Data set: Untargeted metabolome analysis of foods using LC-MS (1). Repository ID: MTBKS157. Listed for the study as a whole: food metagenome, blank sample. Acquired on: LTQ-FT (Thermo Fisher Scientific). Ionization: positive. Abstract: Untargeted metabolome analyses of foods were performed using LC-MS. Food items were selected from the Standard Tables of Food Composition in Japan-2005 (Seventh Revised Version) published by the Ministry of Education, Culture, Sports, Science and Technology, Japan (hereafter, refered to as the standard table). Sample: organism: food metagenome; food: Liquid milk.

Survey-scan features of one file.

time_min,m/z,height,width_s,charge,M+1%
47.58,1074.252,4.7e5,22,-,-
47.58,1006.610,4.4e5,6,-,-
47.58,1076.580,4.3e5,16,-,-
47.61,789.360,8.0e5,18,-,-
47.61,1102.243,4.1e5,16,-,-
47.63,1020.843,5.5e5,9,-,-
47.63,1342.350,4.5e5,7,-,-
47.66,951.083,1.4e6,7,-,-
47.66,992.218,1.4e6,15,-,-
47.66,1037.364,1.2e6,18,-,-
47.66,1425.876,7.0e5,25,-,-
47.66,1267.608,5.5e5,25,-,-
47.68,1141.101,1.7e6,15,-,-
47.68,1086.715,1.4e6,18,-,-
47.68,1037.444,1.2e6,9,-,-
47.68,992.305,1.2e6,20,-,-
47.68,1140.950,1.2e6,9,1,29
47.68,1200.946,1.1e6,18,-,-
47.68,951.041,1.0e6,23,-,-
47.68,1201.160,9.6e5,19,-,-
47.68,1140.901,9.5e5,14,-,-
47.68,1201.211,9.2e5,22,-,-
47.68,913.001,9.1e5,17,-,-
47.68,1037.275,8.7e5,20,-,-
47.68,1037.637,7.4e5,12,-,-
47.68,877.769,5.6e5,24,-,-
47.68,912.840,5.5e5,12,-,-
47.68,1087.143,5.1e5,12,-,-
47.71,1086.666,1.3e6,12,-,-
47.71,912.920,1.3e6,11,-,-
47.71,1201.050,1.2e6,18,-,-
47.71,1201.100,1.1e6,14,-,-
47.71,992.609,1.0e6,14,-,-
47.71,951.126,9.2e5,15,-,-
47.71,1426.124,8.7e5,12,-,-
47.71,1037.502,8.7e5,11,-,-
47.71,913.081,8.1e5,25,-,-
47.71,877.847,7.8e5,14,-,-
47.71,913.162,7.6e5,8,-,-
47.71,1201.263,6.7e5,17,-,-
47.71,992.129,6.0e5,23,-,-
47.71,1342.474,5.7e5,14,-,-
47.71,950.832,5.3e5,26,3,129
47.71,1201.473,5.1e5,9,-,-
47.71,877.885,5.0e5,33,-,-
47.71,878.192,5.0e5,9,-,-
47.71,1201.370,4.6e5,11,-,-
47.71,1087.052,4.5e5,12,-,-
47.71,1157.249,4.3e5,8,-,-
47.71,1087.092,4.2e5,21,-,-
47.73,1086.761,1.6e6,15,-,-
47.73,1086.617,1.6e6,14,1,23
47.73,1086.569,1.3e6,18,-,-
47.73,992.347,1.2e6,22,-,-
47.73,992.391,1.2e6,22,-,-
47.73,1086.902,1.1e6,9,-,-
47.73,1141.150,1.1e6,22,-,-
47.73,1037.319,1.1e6,22,-,-
47.73,1141.050,1.0e6,18,-,-
47.73,992.566,1.0e6,9,-,-
47.73,1086.949,1.0e6,22,-,-
47.73,1037.544,1.0e6,15,-,-
47.73,1200.896,9.9e5,15,-,-
47.73,877.962,8.2e5,16,-,-
47.73,877.808,7.3e5,12,-,-
47.73,1086.521,6.8e5,15,3,138
47.73,1141.248,6.7e5,19,-,-
47.73,1200.843,6.5e5,20,-,-
47.73,1425.938,6.0e5,18,-,-
47.73,950.902,5.2e5,12,-,-
47.73,1183.639,5.1e5,8,-,-
47.73,992.042,4.9e5,20,-,-
47.73,1341.946,4.6e5,11,-,-
47.73,1267.498,4.2e5,20,-,-
47.76,992.173,1.1e6,14,-,-
47.76,1086.809,1.1e6,27,-,-
47.76,1037.411,1.0e6,18,-,-
47.76,950.960,9.1e5,12,-,-
47.76,1087.000,8.5e5,11,-,-
47.76,878.077,8.3e5,14,-,-
47.76,913.041,8.0e5,20,-,-
47.76,1426.068,7.3e5,14,-,-
47.76,1140.801,6.9e5,17,-,-
47.76,1267.660,6.8e5,22,-,-
47.76,1425.751,6.6e5,11,-,-
47.76,613.800,5.3e5,28,-,-
47.76,1087.043,5.2e5,24,-,-
47.76,1200.730,4.6e5,15,-,-
47.76,1425.815,4.2e5,16,2,117
47.78,950.919,1.1e6,6,-,-
47.78,1037.456,1.0e6,15,-,-
47.78,1037.677,9.0e5,11,-,-
47.78,992.435,8.6e5,28,-,-
47.78,950.875,8.5e5,9,3,117
47.78,1037.225,8.4e5,24,-,-
47.78,878.001,7.8e5,17,-,-
47.78,1140.850,6.5e5,23,3,110
47.78,845.408,6.3e5,18,-,-
47.78,1267.559,5.7e5,6,-,-
47.78,1201.314,5.7e5,14,-,-
47.78,1086.994,5.3e5,22,-,-
47.78,1141.351,5.2e5,18,-,-
47.78,1342.083,5.0e5,19,-,-
47.78,878.155,4.8e5,21,-,-
47.81,992.261,1.0e6,18,-,-
47.81,912.880,9.6e5,19,-,-
47.81,992.521,8.9e5,15,-,-
47.81,1200.785,5.9e5,25,-,-
47.81,845.482,5.4e5,21,-,-
47.81,991.525,4.7e5,8,-,-
47.81,1342.004,4.4e5,14,-,-
47.84,992.478,1.0e6,24,-,-
47.84,1201.001,8.0e5,16,-,-
47.84,1141.299,8.0e5,22,-,-
47.84,913.200,7.4e5,16,-,-
47.84,1342.160,4.4e5,19,-,-
47.86,951.003,8.5e5,25,-,-
47.86,877.923,7.8e5,16,-,-
47.86,912.961,5.6e5,27,-,-
47.86,1037.139,5.1e5,21,-,-
47.89,1058.028,5.1e5,10,-,-
47.89,878.040,5.0e5,27,-,-
47.89,1292.810,4.7e5,10,-,-
47.89,1293.146,4.1e5,12,-,-
47.92,1086.525,5.1e5,15,-,-
47.92,1057.936,4.6e5,8,-,-
47.92,1292.701,4.3e5,15,-,-
47.95,991.565,4.1e5,16,-,-
48.00,1418.779,4.1e5,10,-,-
48.06,1037.456,6.1e5,12,-,-
48.08,1201.150,4.8e5,12,-,-
48.14,992.303,4.7e5,9,-,-
48.23,1182.274,7.2e5,14,-,-
48.23,1181.895,4.7e5,12,2,145
48.23,1050.912,4.4e5,16,-,-
48.23,1050.801,4.4e5,10,-,-
48.26,1447.649,1.0e6,21,-,-
48.26,1447.774,1.0e6,17,-,-
48.26,1447.524,9.3e5,17,2,90
48.26,1448.150,6.1e5,14,-,-
48.26,1286.800,5.7e5,19,3,135
48.26,1447.400,4.9e5,22,2,194
48.29,1158.521,7.9e5,27,-,-
48.29,1182.149,5.8e5,17,-,-
48.29,1182.022,5.7e5,17,-,-
48.29,1158.118,4.8e5,27,-,-
48.31,1158.721,6.4e5,20,-,-
48.31,1286.688,4.9e5,22,3,152
48.34,1121.889,2.3e6,12,1,18
48.34,1122.390,1.5e6,14,-,-
48.34,897.711,1.3e6,14,-,-
48.34,897.912,1.2e6,12,-,-
48.34,897.511,9.2e5,12,1,28
48.34,1053.111,6.7e5,28,-,-
48.34,897.311,4.3e5,12,-,-
48.37,1121.639,1.6e6,12,2,130
48.37,898.112,9.7e5,12,-,-
48.37,1053.018,6.5e5,15,-,-
48.37,1121.389,5.7e5,14,-,-
48.37,1052.929,4.6e5,34,-,-
48.40,1158.421,9.8e5,20,-,-
48.40,1158.321,7.8e5,24,2,72
48.40,1158.221,6.2e5,30,-,-
48.40,898.313,5.2e5,12,-,-
48.40,1287.464,4.2e5,25,-,-
48.43,1321.144,5.8e5,8,-,-
48.43,1081.029,4.8e5,17,-,-
48.46,1053.294,8.4e5,38,-,-
48.46,1081.121,5.9e5,8,-,-
48.46,965.604,5.5e5,25,-,-
48.46,1081.211,4.4e5,14,-,-
48.46,1486.037,4.2e5,16,-,-
48.48,1158.621,8.5e5,20,-,-
48.48,1053.385,8.5e5,31,-,-
48.48,1053.475,7.3e5,24,-,-
48.48,1053.202,7.0e5,36,-,-
48.48,890.326,6.4e5,19,-,-
48.48,1053.567,5.8e5,17,-,-
48.48,690.515,5.5e5,8,-,-
48.48,613.798,4.9e5,17,-,-
48.48,1321.480,4.4e5,13,-,-
48.51,1284.797,1.8e6,14,3,259
48.51,890.480,4.2e5,14,-,-
48.54,1445.526,6.3e6,14,2,88
48.54,1445.651,6.3e6,17,1,9
48.54,1285.242,5.2e6,19,1,4
48.54,1285.018,3.7e6,20,3,144
48.54,1285.576,2.5e6,19,-,-
48.54,889.940,9.5e5,14,-,-
48.54,1285.910,9.2e5,20,-,-
48.54,613.812,5.6e5,22,-,-
48.54,690.539,5.6e5,16,-,-
48.54,826.659,4.9e5,12,-,-
48.54,1445.033,4.7e5,11,-,-
48.56,1051.746,6.7e6,17,-,-
48.56,1156.619,5.3e6,20,2,88
48.56,1051.655,5.3e6,20,-,-
48.56,1445.403,4.6e6,14,2,134
48.56,1156.519,3.6e6,20,2,130
48.56,1446.148,3.5e6,19,-,-
